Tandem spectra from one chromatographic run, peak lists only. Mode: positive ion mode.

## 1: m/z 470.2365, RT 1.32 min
90.0569|382 101.0712|273 129.1000|408 132.1031|253 147.0739|1000 171.0788|490 188.1029|326 189.1233|312 227.0849|250 242.1189|263 262.1446|270 339.1747|391 347.6853|378 361.6867|974 397.2083|359 425.7100|447 427.2440|460 455.2496|543

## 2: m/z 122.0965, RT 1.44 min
77.0373|316 78.0400|42 79.0540|449 80.0558|47 91.0531|48 95.0487|122 103.0539|646 104.0569|121 105.0429|68 105.0692|1000 106.0732|233 107.0773|45 118.0659|75

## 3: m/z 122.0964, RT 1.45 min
77.0376|612 78.0327|42 79.0537|637 81.0359|60 91.0534|196 95.0487|294 102.0465|91 103.0536|779 104.0571|171 105.0462|118 105.0691|1000 106.0738|164 107.0758|42 118.0701|65 120.0803|203

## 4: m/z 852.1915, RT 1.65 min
86.0962|546 185.1690|73 213.1611|129 229.1541|808 230.1641|84 231.1699|1000 232.1740|244 368.1301|76 374.1673|70 478.1492|96 503.2569|70 567.6017|75 571.1219|73 585.3426|97 622.0328|455 623.0341|201 688.7363|70 690.8028|82

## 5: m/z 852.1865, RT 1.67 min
86.0954|355 136.0733|88 229.1554|1000 230.1568|104 231.1697|896 232.1766|71 279.1383|84 280.1351|74 330.1759|70 491.9787|63 515.5139|95 564.1416|68 621.5952|57 622.0295|440 623.0534|92 642.2021|61 654.6104|61 778.3613|63

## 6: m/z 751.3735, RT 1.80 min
174.0646|104 189.0902|96 251.1023|93 283.0998|141 301.1880|512 309.1136|106 365.1772|93 380.1620|152 407.1246|121 427.0283|108 451.1567|108 465.7336|100 508.2319|124 558.2741|128 612.9939|150 621.5084|126 711.9163|100 751.3701|1000

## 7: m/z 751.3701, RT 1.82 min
244.1668|106 283.1129|98 301.1869|325 302.1331|98 326.1276|85 350.1392|88 381.0612|85 452.2039|128 521.7491|85 527.2861|86 545.2999|88 584.7437|88 590.3079|88 660.0214|83 717.2449|93 734.3309|134 740.8445|111 751.3709|1000

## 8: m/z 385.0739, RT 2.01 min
120.0130|274 120.0784|157 120.9955|126 122.0263|112 146.0279|252 148.0415|209 181.0631|112 187.0564|128 188.0677|110 192.0330|1000 194.0319|173 194.0544|289 204.9736|124 215.1431|173 251.8572|140 252.0712|108 283.0279|104 304.0642|150

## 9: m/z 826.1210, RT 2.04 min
188.0721|298 205.0979|136 206.1017|42 262.1037|44 622.0267|1000 623.0283|164 624.0311|48

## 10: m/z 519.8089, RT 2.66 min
86.0967|459 116.0725|519 149.0938|137 156.0784|147 159.0885|189 169.1335|300 185.1645|1000 197.1272|245 201.1234|141 213.1613|278 218.1456|152 239.1608|158 269.1694|144 312.1869|125 313.1518|130 410.2444|139 437.7338|120 518.2349|119

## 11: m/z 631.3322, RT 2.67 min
86.0953|712 125.0760|216 143.0857|319 169.1364|275 229.1190|297 329.1961|219 337.1870|778 356.1665|231 365.1817|481 393.0608|209 394.2086|225 401.2125|256 422.2027|1000 423.1966|434 444.2174|378 514.4763|219 535.2684|269 611.2614|234

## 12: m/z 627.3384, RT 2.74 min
86.0968|260 136.0755|305 185.1664|385 186.1678|362 213.1604|672 214.1640|208 217.1351|409 245.1274|315 270.1176|548 319.0826|700 365.2158|241 502.2645|206 521.2703|310 537.2488|216 623.0404|203 624.0475|1000 625.0358|330 627.3390|605

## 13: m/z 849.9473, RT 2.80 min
86.0937|152 102.0528|237 116.0685|137 200.0969|150 337.1875|154 359.1040|148 383.2009|143 422.2022|1000 423.2198|287 443.9197|125 524.1551|141 534.5488|133 535.2872|542 553.2946|139 648.3392|123 726.7335|135 759.8970|129 795.2346|204

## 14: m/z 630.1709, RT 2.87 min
153.0185|187 261.1470|89 303.0858|1000 304.0914|99 324.0130|80 325.0770|313 331.1021|767 338.1223|88 359.0430|106 377.0557|116 401.0429|81 419.0646|200 467.1009|88 476.1132|734 483.1113|184 487.1267|137 488.1345|81 521.0966|116

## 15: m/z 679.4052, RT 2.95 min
110.0727|164 116.0689|152 130.0447|88 199.0680|88 213.1231|1000 214.1276|327 215.1326|110 228.1014|97 249.1232|88 326.2058|160 468.2476|94 502.6017|89 535.1363|91 609.3439|118 614.3382|94 674.3052|104 675.6271|110 676.1647|92

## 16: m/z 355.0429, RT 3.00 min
129.1049|101 206.0317|120 221.0373|165 233.0418|181 234.0462|123 235.0541|297 236.0534|109 237.0338|385 247.0208|126 252.0321|608 253.0098|255 263.0511|412 265.0268|1000 266.0320|189 267.0219|335 275.0504|318 281.0569|340 309.0497|448

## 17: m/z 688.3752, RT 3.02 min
116.0709|254 169.1335|789 197.1342|138 213.1253|185 298.1791|120 305.0536|112 310.1446|117 310.2180|241 338.1347|567 385.2260|115 385.7097|148 409.2043|530 437.2045|1000 438.2053|323 551.2979|135 568.8427|182 573.3068|156 686.3032|119

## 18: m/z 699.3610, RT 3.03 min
152.8953|40 169.1340|49 184.1113|42 197.1302|70 233.1905|40 305.1119|46 311.1502|41 470.2725|56 472.2223|45 484.8712|37 497.5365|37 500.5619|50 530.9371|37 550.2354|45 642.3172|42 650.8488|57 651.3455|80 699.3638|1000

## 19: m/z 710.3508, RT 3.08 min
134.0536|63 338.1268|67 368.2479|63 480.2173|61 565.2800|66 587.3185|76 634.7245|59 637.3387|63 658.8260|118 659.3298|74 698.8444|123 699.3292|155 700.4474|63 707.3466|1000 707.8482|805 708.3512|358 708.8389|153 710.3544|257

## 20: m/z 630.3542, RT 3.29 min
110.0703|75 187.1073|233 215.1018|72 223.1557|48 229.1555|1000 230.1570|102 244.0932|48 251.1498|52 458.1906|52 461.2908|50 571.2716|51

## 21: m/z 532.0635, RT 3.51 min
94.0627|114 118.0927|65 179.0762|56 182.0275|1000 183.0311|171 195.0320|100 231.1103|77 241.0854|76 245.0723|53 286.0799|202 302.2053|62 329.0096|97 357.0628|77 379.1311|69 383.0356|61 429.0775|101 530.0366|78 532.0673|210

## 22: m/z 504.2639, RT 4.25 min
134.9715|89 272.8777|81 281.1133|79 290.0706|85 320.9835|78 338.8832|78 370.1599|94 370.8649|76 388.4541|81 388.9523|100 393.9270|109 429.2277|100 455.7120|129 468.2324|89 475.5615|111 479.2454|79 486.2487|155 504.2609|1000

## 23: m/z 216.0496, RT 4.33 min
81.0715|113 90.9055|96 92.9005|133 98.9850|129 110.9607|90 128.9264|98 141.9742|84 151.9363|87 154.0645|147 161.0406|168 171.0323|142 188.0564|136 189.0396|173 198.0414|130 199.0505|98 201.0253|319 202.0230|109 216.0476|1000

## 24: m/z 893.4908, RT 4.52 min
80.9480|258 82.9420|119 139.0497|85 181.0974|105 429.2606|288 430.2574|195 447.2868|75 482.2495|102 487.2220|1000 488.2294|209 489.2230|328 586.7722|81 694.6014|81 698.3550|83 706.8977|73 792.8088|76 851.4907|157 853.4982|142

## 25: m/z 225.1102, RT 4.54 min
95.0874|434 97.9918|660 105.0677|867 128.9262|613 136.9330|528 140.0748|604 148.0437|443 153.8747|462 165.0717|500 172.0472|481 178.9910|434 185.1013|528 190.9944|755 193.1604|547 197.9778|443 207.0325|877 209.0096|1000 211.0101|613

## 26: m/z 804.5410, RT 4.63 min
198.9399|123 249.0668|130 250.1782|93 277.1934|180 284.1261|93 324.8798|90 349.1409|93 434.9626|120 436.5270|103 522.2678|98 523.2358|98 605.5815|130 643.4148|266 644.0172|133 662.1270|123 698.9567|128 802.3401|120 804.5472|1000

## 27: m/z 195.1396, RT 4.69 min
76.9262|87 81.9370|78 100.9422|65 107.0487|1000 113.9669|92 116.0010|62 117.0729|71 129.0193|76 135.0434|717 136.0465|194 136.9299|216 139.0621|88 164.0860|64 167.9176|69 168.9251|67 174.8718|62 186.9478|72 190.9637|76

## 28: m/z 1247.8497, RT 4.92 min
373.2763|73 426.3210|72 431.2769|1000 432.2815|297 433.2828|42 449.2889|70 818.5854|45 839.5637|552 840.5686|286 841.5705|93

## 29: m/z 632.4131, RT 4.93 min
227.0870|46 337.2550|41 355.2624|1000 356.2607|172 373.2730|169 374.2729|81 428.2641|45 429.2298|59 431.2802|124 432.2884|47 447.2357|117 448.2447|44 449.2385|61 465.2477|252 466.2495|72 483.2615|112

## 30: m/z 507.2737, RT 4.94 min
105.0717|183 199.1308|141 209.1315|180 315.0357|148 337.2609|213 355.2616|1000 409.1824|419 410.1751|178 426.2018|173 429.2342|199 445.1932|143 447.2497|192 453.2519|206 456.2460|283 465.2562|244 466.2503|253 483.2758|166 485.1689|162

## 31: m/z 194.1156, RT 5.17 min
94.0647|44 94.8984|61 107.0219|65 107.0486|273 108.0517|67 114.9467|53 116.9066|52 130.0148|101 133.9502|61 135.0430|1000 141.9607|44 148.0755|52 172.9162|45

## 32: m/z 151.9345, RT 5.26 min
88.9510|455 96.0790|852 98.0791|682 108.0439|1000 113.9493|705 124.0730|250 125.1072|807 125.9500|364 127.8816|466 133.0188|318 137.1046|295

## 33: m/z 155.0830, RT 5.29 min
83.0710|108 90.9460|69 93.9000|86 96.0822|150 100.9339|147 112.1004|118 113.9929|57 116.0315|52 127.0888|108 131.9683|91 134.9959|118 153.1398|1000

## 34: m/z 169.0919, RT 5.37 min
84.9314|83 84.9596|1000 88.9070|69 102.9687|211 114.9637|101 118.9129|67 130.8869|69 131.9313|85 134.8997|53 142.0202|91 154.9399|69 169.0936|81

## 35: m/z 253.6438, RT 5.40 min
95.0845|133 107.0427|120 123.1151|128 140.8933|112 147.9854|122 158.0475|149 160.0636|120 162.9933|165 173.0933|168 173.8970|128 183.1120|197 195.1421|125 197.1102|370 204.1120|136 206.1122|261 208.8397|109 215.1194|253 224.1250|1000

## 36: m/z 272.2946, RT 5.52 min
102.1266|92 184.2080|42 186.2241|316 254.2848|101 255.2920|45 270.3153|1000

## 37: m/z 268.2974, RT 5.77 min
84.9603|272 131.0020|213 139.9988|183 154.9356|158 157.0471|173 166.0115|218 185.2065|163 186.2215|1000 193.9306|129 199.9368|238 209.1280|381 214.0859|243 228.9083|188 229.0582|262 231.0839|109 234.2318|213 254.9280|168

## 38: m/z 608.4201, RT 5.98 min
357.2786|1000 358.2835|299 403.2673|50 431.2470|160 449.2587|155 450.2603|84 467.2688|136 468.2724|52

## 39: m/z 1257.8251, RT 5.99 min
473.2406|1000 474.2435|303 475.2396|359 476.2414|57 865.5345|59 866.5353|43

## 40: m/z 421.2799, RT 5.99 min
115.9697|120 135.1186|122 147.1144|229 207.1354|150 239.1787|117 303.1654|130 324.6967|125 335.1614|127 357.2789|1000 358.2834|142 359.2847|280 371.2280|120 384.7372|122 411.2090|387 412.2057|277 413.2303|117 418.3723|125 419.2837|122

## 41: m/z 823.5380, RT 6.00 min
119.0830|73 357.2780|81 415.1232|94 415.2702|73 429.2421|104 431.2496|503 432.2570|211 437.1980|382 437.2668|127 449.2542|445 467.2685|437 582.8936|90 592.9016|91 609.3751|135 627.3967|114 627.8911|124 628.3873|193 823.5347|1000

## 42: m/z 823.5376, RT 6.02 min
357.2799|130 415.2776|107 429.2479|163 431.2496|549 432.2443|208 437.1898|142 437.2641|391 449.2614|661 450.2571|331 467.2663|541 468.2628|204 496.1854|130 555.1359|128 609.3796|169 622.8247|123 627.3879|599 627.8985|313 823.5398|1000

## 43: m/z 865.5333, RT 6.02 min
80.9473|122 82.9446|83 415.2834|83 423.2498|57 437.2751|96 438.2738|124 444.9798|68 453.2706|59 467.2679|102 473.2400|1000 474.2454|228 475.2398|443 475.7997|102 585.2672|59 669.9087|58 823.5457|86 824.5311|62 826.5431|94

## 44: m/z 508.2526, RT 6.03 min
147.1144|325 290.0797|151 357.2780|132 373.1630|120 385.7020|135 402.1653|124 413.2401|149 414.2380|141 415.2863|161 420.7145|135 427.0429|147 431.2450|1000 432.2428|147 432.2648|188 449.2566|870 450.2632|234 467.2713|234 468.2637|155

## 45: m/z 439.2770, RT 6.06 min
97.0778|89 108.8680|65 128.0305|102 191.1429|78 201.0530|67 215.1709|75 217.0454|84 243.0676|72 299.1666|70 334.2336|76 349.1361|81 352.2460|248 355.1650|67 411.2020|76 419.2439|99 421.0875|73 421.2565|110 439.2816|1000

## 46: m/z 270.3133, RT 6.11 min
84.9585|170 113.0970|183 113.9629|206 127.0199|243 137.0986|216 143.0858|234 159.1185|252 175.1489|156 178.0875|202 184.2057|216 186.2217|1000 202.9035|151 216.8365|161 229.1077|188 233.0535|151 249.0818|142 254.2498|138 268.2592|220

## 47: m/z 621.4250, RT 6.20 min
188.0072|71 269.9357|73 274.9253|88 354.9419|72 373.9616|71 391.9788|99 393.9744|233 394.9742|60 395.9659|122 415.9712|141 455.9872|117 457.9835|90 475.9938|262 477.9908|279 540.0072|1000 541.0004|75 558.0132|388 621.4213|138

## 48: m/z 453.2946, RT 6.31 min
115.0049|63 128.0308|63 156.9954|75 158.0372|71 160.0887|83 177.0091|119 183.0313|84 221.0598|83 227.0658|68 247.1733|72 273.0732|77 296.1597|65 332.1119|65 332.9773|65 366.2622|335 367.2671|84 433.1669|71 453.2993|1000

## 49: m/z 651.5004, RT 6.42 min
82.9425|104 164.9292|118 244.8569|67 270.1332|96 294.2766|94 312.2870|97 313.1723|69 315.1959|67 370.1505|80 380.3304|385 383.3642|91 409.3581|86 409.3833|73 492.4870|77 510.4889|1000 511.4871|163 514.5140|67 582.3549|69

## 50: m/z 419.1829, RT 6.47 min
128.9522|57 141.0847|73 146.9874|112 156.9967|94 199.1447|73 203.0435|127 248.7983|101 254.1143|54 260.9525|54 266.0787|60 285.0678|62 321.1396|163 322.0708|54 363.2396|55 376.2906|62 416.2694|75 416.3021|83 419.1872|1000

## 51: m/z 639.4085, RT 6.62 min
169.0461|47 184.0736|188 215.1869|51 218.9286|59 254.9049|45 276.8522|41 302.1330|42 318.9967|43 339.1878|51 345.2455|40 360.3157|39 392.2666|38 432.1787|47 461.1139|52 504.8220|47 596.2551|52 637.1165|46 639.4064|1000

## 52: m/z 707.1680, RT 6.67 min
160.1053|41 184.0739|1000 184.8865|61 185.0781|139 317.2091|50 318.2136|45 371.2952|41 566.5449|48 611.5363|41 707.1689|234

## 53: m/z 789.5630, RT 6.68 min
125.0018|47 184.0739|1000 237.1089|42 317.2094|69 397.2687|53 789.5578|155

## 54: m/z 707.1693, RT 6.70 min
184.0722|1000 185.0741|92 186.0751|54 343.2212|57 454.1614|44 707.1675|715

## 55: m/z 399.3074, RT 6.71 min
103.9775|88 117.9631|92 128.9537|70 159.0215|155 167.0333|70 176.0166|90 178.9002|76 182.9585|108 184.0753|99 213.0508|78 223.0946|72 264.2644|79 298.2741|200 343.2217|134 354.3684|83 381.2538|72 397.2080|85 399.3085|1000

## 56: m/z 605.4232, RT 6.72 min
97.1013|122 149.0780|107 149.1031|140 157.0795|99 209.0815|91 221.1409|91 267.1214|94 318.8752|99 354.3087|112 367.2454|94 369.2559|91 447.0185|101 467.3763|278 475.0454|179 477.2081|94 535.1310|99 560.3578|99 605.4204|1000

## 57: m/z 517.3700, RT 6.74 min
80.9471|141 86.0992|94 117.9911|86 185.0766|98 185.1509|86 284.2725|82 286.8403|94 289.9480|88 316.8429|98 326.8203|118 343.2194|92 344.1718|90 397.8268|94 428.9124|84 484.1781|86 499.3399|84 515.3585|98 517.3675|1000

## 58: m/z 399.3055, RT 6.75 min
107.0856|80 115.9597|92 117.9919|73 124.9972|73 140.0013|70 168.9006|66 178.1128|88 189.0175|63 211.9649|75 234.0087|73 239.0899|81 278.2924|70 287.1235|122 319.9462|71 323.1138|76 353.2610|80 397.1060|76 399.3108|1000

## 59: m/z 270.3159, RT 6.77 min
80.0535|32 85.0978|32 88.0753|30 111.1136|24 139.9889|23 143.1617|25 148.0229|29 153.9977|26 172.1372|32 184.2040|77 185.0111|27 186.2219|374 187.2244|27 191.1766|22 233.0066|35 246.8832|29 249.0768|29 270.3181|1000

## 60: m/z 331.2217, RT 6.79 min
84.0883|87 102.0587|119 107.0835|81 124.0877|101 137.0458|139 139.1150|103 151.0078|81 153.9973|81 168.0080|85 172.0175|186 200.8618|179 210.0613|94 241.2725|119 247.1085|81 256.8680|92 259.8716|119 329.1489|90 331.2217|1000

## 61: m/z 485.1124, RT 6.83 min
80.9468|87 90.9777|97 97.0934|55 104.1076|58 131.0033|55 132.0785|53 133.0985|48 184.0755|49 184.8894|131 281.0504|48 282.0511|62 284.2713|64 301.0719|49 303.7903|49 347.8198|71 471.1061|59 483.3016|89 485.1131|1000

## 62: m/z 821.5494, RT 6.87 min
90.9769|54 184.0743|1000 185.0749|54 211.0509|44 226.9467|65 766.5793|44 821.5519|701

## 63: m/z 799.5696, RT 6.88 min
159.1174|44 161.1341|44 184.0734|713 245.1552|58 337.2493|51 355.2626|1000 356.2654|263 357.2690|63 373.2699|87 709.5212|80 728.5351|52 746.5382|43

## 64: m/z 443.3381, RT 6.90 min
105.0662|444 109.0623|370 123.1170|472 177.0279|380 189.0791|333 237.0522|324 243.0610|1000 257.0951|370 274.1114|343 294.2129|361 294.2761|343 295.1316|361 310.3093|509 315.1567|370 331.1139|426 340.2838|620 377.2269|296 382.3326|666

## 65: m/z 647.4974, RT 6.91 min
115.0871|64 190.0620|55 266.1722|258 270.2011|108 289.0662|52 311.2937|252 312.2999|64 335.1941|482 336.1972|168 363.2253|54 382.3261|120 383.3374|113 404.3164|67 627.4840|55 644.4866|79 645.4261|102 645.7549|51 647.4961|1000

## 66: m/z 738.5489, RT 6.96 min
124.9993|30 184.0756|41 185.0781|96 226.9537|21 264.9212|25 320.2726|25 362.1552|19 441.0628|22 484.3193|53 556.5399|20 558.4700|20 576.5009|43 601.3871|33 673.4914|34 692.4669|22 735.5405|46 736.5105|75 738.5495|1000

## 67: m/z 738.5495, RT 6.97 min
86.0937|12 125.0030|17 184.0729|67 185.0748|15 195.1102|20 267.1231|14 421.2444|16 469.3427|14 484.7183|15 588.4919|14 588.9833|13 673.4940|18 674.5112|16 679.7482|14 692.5237|12 735.5164|41 736.4844|20 738.5483|1000

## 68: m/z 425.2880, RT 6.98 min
80.9496|171 90.9754|145 133.9754|156 138.1289|178 151.0220|145 159.0214|424 177.1597|178 184.0766|249 186.9486|145 198.0774|156 205.1948|152 213.1086|145 311.1563|145 315.1295|643 324.2888|338 364.3108|152 423.3609|301 425.2856|1000

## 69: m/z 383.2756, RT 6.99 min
103.0191|74 128.1127|114 130.9990|72 160.9695|68 171.0158|72 173.9127|99 184.8921|101 184.9821|118 197.0776|67 203.1753|86 204.0501|72 206.9980|76 211.1411|89 213.1631|87 214.1648|74 237.1044|86 322.2789|78 383.2784|1000

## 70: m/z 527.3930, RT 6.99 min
86.0977|22 123.0459|27 184.8879|45 221.0206|26 237.1060|24 252.8746|47 259.1736|26 266.0027|28 283.2656|27 284.2554|26 303.6982|71 312.2811|24 325.1964|24 331.2454|36 409.3015|25 524.3417|31 525.3670|28 527.3901|1000

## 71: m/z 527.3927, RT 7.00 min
90.9794|24 148.9848|23 185.8931|25 200.9344|21 237.1209|31 267.1216|21 268.2934|22 270.2862|23 271.2900|22 281.1925|23 331.1091|23 359.1667|30 386.3040|21 447.3038|26 483.3247|26 524.3264|33 524.3694|21 527.3918|1000

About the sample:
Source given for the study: multiple bacteria species
Mass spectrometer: maXis
Extract: methanol
Material: bacterial culture
Time: 72 h anaerobic incubation
Method: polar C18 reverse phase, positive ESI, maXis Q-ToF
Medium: fecal culture medium with bile salts
Project: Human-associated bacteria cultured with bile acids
